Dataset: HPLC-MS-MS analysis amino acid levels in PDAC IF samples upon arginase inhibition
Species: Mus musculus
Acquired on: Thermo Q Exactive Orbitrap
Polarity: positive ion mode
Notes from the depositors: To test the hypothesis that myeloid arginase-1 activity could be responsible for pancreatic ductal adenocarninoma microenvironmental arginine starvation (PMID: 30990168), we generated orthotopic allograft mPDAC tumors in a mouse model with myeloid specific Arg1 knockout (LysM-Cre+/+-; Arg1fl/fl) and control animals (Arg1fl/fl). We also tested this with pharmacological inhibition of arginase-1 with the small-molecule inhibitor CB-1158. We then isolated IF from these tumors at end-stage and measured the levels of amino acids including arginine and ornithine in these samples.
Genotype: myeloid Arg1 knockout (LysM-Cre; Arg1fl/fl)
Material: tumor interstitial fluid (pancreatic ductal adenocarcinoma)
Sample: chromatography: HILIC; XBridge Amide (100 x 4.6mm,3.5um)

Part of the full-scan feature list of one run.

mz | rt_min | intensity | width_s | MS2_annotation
198.0524 | 4.44 | 1.3e6 | 10 |
467.2486 | 4.47 | 1.1e6 | 13 |
118.0862 | 4.47 | 1.0e6 | 7 |
81.0447 | 4.49 | 4.0e6 | 4 |
428.3729 | 4.49 | 3.9e6 | 7 |
79.9897 | 4.49 | 1.8e6 | 11 |
105.0423 | 4.49 | 1.2e6 | 6 |
496.3392 | 4.51 | 2.5e7 | 7 | LPC 16:0, C24H50NO7P [M+H]+
400.3416 | 4.51 | 8.5e6 | 6 |
426.3573 | 4.51 | 4.7e6 | 7 |
424.3417 | 4.51 | 2.6e6 | 6 |
230.2477 | 4.51 | 1.8e6 | 7 |
372.3104 | 4.51 | 1.7e6 | 7 |
482.3599 | 4.51 | 1.5e6 | 6 |
398.3258 | 4.51 | 1.3e6 | 6 |
438.2973 | 4.51 | 1.1e6 | 7 |
448.3414 | 4.51 | 1.0e6 | 7 |
83.0604 | 4.54 | 1.1e7 | 7 |
222.0548 | 4.56 | 2.1e6 | 39 |
473.2640 | 4.56 | 7.2e5 | 6 |
83.0603 | 4.59 | 1.3e7 | 13 |
79.9897 | 4.59 | 2.0e6 | 92 |
181.0282 | 4.61 | 7.3e6 | 12 |
116.0706 | 4.61 | 9.5e5 | 122 |
146.1651 | 4.64 | 2.4e6 | 15 | spermidine, C7H19N3 [M+H]+
105.0423 | 4.64 | 1.3e6 | 40 |
222.0049 | 4.64 | 8.6e5 | 21 |
140.0016 | 4.64 | 7.6e5 | 47 |
165.0508 | 4.64 | 7.5e5 | 29 |
241.0494 | 4.64 | 7.1e5 | 24 |
132.1019 | 4.66 | 2.3e6 | 37 |
120.9662 | 4.66 | 1.4e6 | 43 |
118.0862 | 4.66 | 1.1e6 | 22 | C5H12NO2+
104.9923 | 4.66 | 8.4e5 | 37 |
81.0447 | 4.81 | 4.0e6 | 10 |
90.0549 | 4.81 | 1.2e6 | 73 |
114.0662 | 4.86 | 1.0e6 | 71 |
118.0862 | 4.96 | 9.7e5 | 7 | C5H12NO2+
90.0549 | 5.06 | 1.0e6 | 10 |
387.2136 | 5.08 | 2.3e7 | 13 |
83.0603 | 5.08 | 1.2e7 | 31 |
425.1695 | 5.08 | 6.1e6 | 15 |
445.2666 | 5.08 | 2.1e6 | 12 |
409.1954 | 5.08 | 2.0e6 | 15 |
114.0662 | 5.08 | 1.0e6 | 16 |
116.0705 | 5.08 | 8.5e5 | 10 |
332.3307 | 5.11 | 1.3e6 | 15 |
139.9146 | 5.20 | 9.5e5 | 22 |
304.2994 | 5.23 | 2.1e6 | 10 | C21H38N+
174.1488 | 5.25 | 8.6e5 | 9 |
192.1593 | 5.30 | 6.0e7 | 10 | Triisopropanolamine, C9H21NO3 [M+H]+
81.0447 | 5.30 | 4.8e6 | 35 |
95.0603 | 5.30 | 1.4e6 | 108 | C5H7N2+
83.0603 | 5.33 | 1.3e7 | 22 |
214.1412 | 5.33 | 4.1e6 | 9 |
230.2477 | 5.33 | 3.1e6 | 7 |
230.1152 | 5.33 | 1.6e6 | 9 |
426.3574 | 5.35 | 4.2e6 | 7 |
428.3730 | 5.35 | 3.4e6 | 6 |
448.3414 | 5.35 | 9.3e5 | 7 |
424.3418 | 5.37 | 2.2e6 | 7 |
400.3416 | 5.40 | 7.0e6 | 7 | C23H46NO4+
300.2013 | 5.42 | 2.4e6 | 10 |
453.2090 | 5.42 | 2.2e6 | 9 |
388.2536 | 5.42 | 1.7e6 | 9 |
432.2797 | 5.42 | 1.4e6 | 9 |
105.0423 | 5.42 | 1.3e6 | 36 |
497.2353 | 5.42 | 1.2e6 | 10 |
476.3059 | 5.42 | 1.1e6 | 9 |
365.1566 | 5.45 | 3.4e6 | 10 |
321.1305 | 5.45 | 3.4e6 | 12 |
277.1046 | 5.45 | 2.7e6 | 12 |
409.1829 | 5.45 | 2.7e6 | 10 |
344.2274 | 5.45 | 2.2e6 | 10 |
305.1567 | 5.45 | 1.3e6 | 12 |
398.3258 | 5.45 | 1.3e6 | 7 |
256.1754 | 5.45 | 1.2e6 | 10 |
261.1308 | 5.45 | 1.2e6 | 12 |
239.1487 | 5.45 | 1.1e6 | 10 |
195.1226 | 5.45 | 1.1e6 | 13 |
217.1045 | 5.47 | 1.4e6 | 12 |
233.0784 | 5.47 | 1.3e6 | 13 |
233.2010 | 5.47 | 7.5e5 | 10 |
285.2281 | 5.54 | 2.4e7 | 13 |
227.1751 | 5.54 | 1.1e7 | 15 |
81.0447 | 5.54 | 4.6e6 | 12 |
265.1311 | 5.54 | 3.5e6 | 13 |
249.1571 | 5.54 | 3.3e6 | 12 |
372.3101 | 5.54 | 1.8e6 | 10 |
123.0552 | 5.57 | 6.4e7 | 13 | C6H7N2O+
124.0585 | 5.57 | 4.2e6 | 13 |
132.1018 | 5.57 | 2.2e6 | 28 |
81.0447 | 5.62 | 4.2e6 | 39 |
114.0662 | 5.62 | 1.2e6 | 41 |
118.0862 | 5.62 | 1.1e6 | 31 | C5H12NO2+
189.0522 | 5.62 | 8.4e5 | 13 |
370.2945 | 5.62 | 7.4e5 | 12 |
480.3441 | 5.62 | 6.8e5 | 12 |
362.2408 | 5.64 | 2.5e6 | 13 |
398.3119 | 5.72 | 3.1e6 | 16 |
340.2589 | 5.72 | 1.9e6 | 15 |
378.2147 | 5.72 | 1.2e6 | 16 |
343.2586 | 5.81 | 7.4e5 | 16 |
344.2790 | 5.84 | 6.8e5 | 13 |
438.2974 | 5.93 | 1.1e6 | 16 |
212.1181 | 5.93 | 1.1e6 | 15 |
496.3392 | 5.96 | 4.3e7 | 10 | LPC 16:0, C24H50NO7P [M+H]+
83.0603 | 5.96 | 1.2e7 | 13 |
482.3601 | 5.98 | 4.3e6 | 9 | LPC O-16:0, C24H52NO6P [M+H]+
301.2847 | 5.98 | 1.3e6 | 9 |
494.3238 | 6.01 | 1.6e6 | 9 |
482.3239 | 6.01 | 8.7e5 | 7 |
416.3367 | 6.01 | 8.0e5 | 7 |
453.3432 | 6.03 | 9.0e6 | 10 | C24H45N4O4+
491.2989 | 6.03 | 7.5e6 | 13 |
470.3697 | 6.03 | 1.5e6 | 9 |
468.3081 | 6.03 | 1.1e6 | 7 |
475.3249 | 6.06 | 1.6e7 | 12 |
83.0603 | 6.06 | 1.1e7 | 9 |
454.2927 | 6.06 | 7.5e5 | 9 |
130.1590 | 6.08 | 4.3e6 | 9 |
228.1745 | 6.13 | 2.6e6 | 7 |
146.1651 | 6.20 | 4.0e6 | 10 | spermidine, C7H19N3 [M+H]+
181.0282 | 6.23 | 1.0e7 | 17 |
310.2009 | 6.23 | 1.1e6 | 9 |
132.1019 | 6.25 | 2.2e6 | 32 |
153.0658 | 6.25 | 1.8e6 | 10 |
331.1512 | 6.25 | 1.3e6 | 9 |
79.9897 | 6.28 | 2.1e6 | 16 |
479.8068 | 6.30 | 9.5e5 | 9 |
467.1799 | 6.32 | 1.4e8 | 7 |
484.2065 | 6.32 | 3.2e7 | 7 | C16H40NO11P2+
489.1620 | 6.32 | 1.2e7 | 8 | C16H36NaO11P2+
170.0811 | 6.32 | 6.2e6 | 10 | C8H11NO3 [M+H]+
208.1542 | 6.32 | 7.9e5 | 10 |
222.0548 | 6.37 | 3.3e6 | 26 |
171.1485 | 6.37 | 1.5e6 | 6 | C9H19N2O+
81.0447 | 6.42 | 2.4e6 | 10 |
199.0388 | 6.42 | 1.0e6 | 24 |
181.0282 | 6.44 | 1.3e7 | 11 |
79.9897 | 6.44 | 2.6e6 | 39 |
222.0049 | 6.44 | 1.6e6 | 13 |
140.0016 | 6.44 | 1.5e6 | 27 |
165.0509 | 6.44 | 1.3e6 | 24 |
237.9787 | 6.44 | 1.3e6 | 13 |
90.0549 | 6.44 | 1.2e6 | 81 |
183.0529 | 6.44 | 9.4e5 | 10 |
278.9554 | 6.44 | 7.1e5 | 9 |
218.9431 | 6.44 | 7.0e5 | 9 |
171.1490 | 6.47 | 8.2e7 | 6 | C9H19N2O+
83.0604 | 6.47 | 7.4e6 | 7 |
187.1440 | 6.47 | 7.2e5 | 10 |
154.1226 | 6.49 | 6.7e5 | 9 |
83.0603 | 6.51 | 8.6e6 | 24 |
61.0399 | 6.51 | 1.9e6 | 4 |
118.0862 | 6.51 | 1.1e6 | 20 | C5H12NO2+
202.1800 | 6.54 | 8.0e5 | 22 |
260.1855 | 6.56 | 1.5e6 | 7 |
219.0399 | 6.58 | 1.6e6 | 10 |
102.0662 | 6.58 | 8.7e5 | 10 |
200.0341 | 6.61 | 5.1e6 | 13 |
90.0549 | 6.61 | 1.2e6 | 33 |
241.0604 | 6.61 | 1.1e6 | 13 |
247.1664 | 6.63 | 1.9e6 | 36 |
61.0399 | 6.66 | 5.0e6 | 10 |
83.0604 | 6.68 | 5.3e6 | 7 |
178.1338 | 6.80 | 7.1e6 | 10 |
268.1039 | 6.85 | 4.9e6 | 10 |
158.1651 | 6.85 | 1.4e6 | 24 |
237.9787 | 6.85 | 1.0e6 | 21 |
146.1651 | 6.88 | 2.0e7 | 13 | spermidine, C7H19N3 [M+H]+
136.9403 | 6.88 | 3.4e6 | 23 |
129.1386 | 6.88 | 1.9e6 | 13 |
215.2229 | 6.88 | 1.8e6 | 30 |
136.0483 | 6.88 | 1.7e6 | 6 |
147.1684 | 6.88 | 1.6e6 | 11 |
165.0508 | 6.88 | 1.3e6 | 26 |
218.9431 | 6.88 | 7.5e5 | 20 |
175.0015 | 6.90 | 2.6e7 | 10 |
159.0276 | 6.90 | 1.1e7 | 10 |
203.2229 | 6.90 | 8.7e6 | 10 |
105.0423 | 6.90 | 1.7e6 | 74 |
196.9834 | 6.90 | 1.3e6 | 8 |
154.0722 | 6.90 | 1.1e6 | 11 |
311.0397 | 6.90 | 1.1e6 | 8 |
212.9573 | 6.90 | 9.1e5 | 8 |
211.2730 | 6.90 | 8.8e5 | 10 |
137.0457 | 6.92 | 1.3e8 | 11 |
152.0219 | 6.92 | 2.7e6 | 7 |
120.9662 | 6.92 | 2.2e6 | 21 |
104.9923 | 6.92 | 1.9e6 | 20 |
273.0840 | 6.92 | 1.2e6 | 10 |
200.0541 | 6.92 | 7.7e5 | 10 |
278.9553 | 6.92 | 7.5e5 | 19 |
295.0657 | 6.92 | 7.3e5 | 8 |
96.9218 | 6.92 | 7.2e5 | 39 |
202.9691 | 6.92 | 6.8e5 | 19 |
114.0662 | 6.94 | 1.6e7 | 10 |
172.1192 | 6.94 | 8.1e6 | 8 |
200.1392 | 6.94 | 3.2e6 | 8 |
